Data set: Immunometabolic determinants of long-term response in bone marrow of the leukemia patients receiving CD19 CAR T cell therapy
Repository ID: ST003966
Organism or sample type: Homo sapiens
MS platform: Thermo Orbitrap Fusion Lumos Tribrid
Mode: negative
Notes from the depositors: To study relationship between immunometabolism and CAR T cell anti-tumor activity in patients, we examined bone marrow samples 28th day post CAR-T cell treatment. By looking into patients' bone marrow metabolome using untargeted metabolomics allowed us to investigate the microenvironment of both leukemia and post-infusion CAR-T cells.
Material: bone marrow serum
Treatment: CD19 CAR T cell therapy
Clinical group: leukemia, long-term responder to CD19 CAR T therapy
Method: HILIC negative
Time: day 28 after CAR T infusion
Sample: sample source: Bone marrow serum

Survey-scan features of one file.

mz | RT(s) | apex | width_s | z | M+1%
359.979 | 212 | 1.6e5 | 16 | - | -
228.993 | 213 | 9.1e5 | 20 | 1 | 8
189.004 | 213 | 1.3e5 | 18 | - | -
762.509 | 213 | 1.1e5 | 13 | - | -
347.026 | 213 | 9.8e4 | 12 | - | -
100.012 | 213 | 8.0e4 | 17 | - | -
236.005 | 214 | 2.8e5 | 24 | - | -
325.057 | 214 | 1.7e5 | 20 | - | -
129.019 | 214 | 1.1e6 | 83 | - | -
151.045 | 215 | 1.9e5 | 16 | - | -
343.067 | 216 | 3.1e5 | 21 | - | -
277.020 | 216 | 1.1e5 | 17 | - | -
226.012 | 216 | 7.9e4 | 23 | - | -
108.054 | 217 | 2.4e5 | 30 | - | -
118.933 | 217 | 1.0e5 | 75 | - | -
135.066 | 217 | 8.1e4 | 17 | - | -
123.902 | 218 | 1.4e5 | 90 | - | -
380.021 | 219 | 1.4e5 | 29 | - | -
288.929 | 219 | 1.3e5 | 20 | - | -
581.238 | 219 | 8.1e4 | 28 | - | -
167.035 | 220 | 1.6e5 | 37 | - | -
199.007 | 220 | 9.8e4 | 97 | - | -
445.318 | 220 | 7.8e4 | 19 | - | -
83.025 | 220 | 7.0e4 | 9 | - | -
107.053 | 221 | 8.0e4 | 29 | - | -
106.042 | 221 | 7.3e4 | 26 | - | -
329.088 | 221 | 8.0e5 | 18 | 1 | 16
124.040 | 221 | 3.0e5 | 24 | - | -
178.297 | 221 | 1.2e5 | 6 | - | -
379.049 | 221 | 1.0e5 | 25 | - | -
357.101 | 221 | 7.9e4 | 28 | - | -
233.043 | 222 | 3.1e5 | 17 | - | -
605.407 | 222 | 2.6e5 | 18 | - | -
265.148 | 222 | 2.3e5 | 92 | - | -
646.374 | 222 | 7.9e4 | 15 | - | -
233.067 | 222 | 7.1e4 | 17 | - | -
740.525 | 222 | 7.3e4 | 10 | - | -
353.172 | 223 | 9.0e4 | 45 | - | -
158.943 | 224 | 1.6e5 | 36 | - | -
151.047 | 224 | 1.4e5 | 15 | - | -
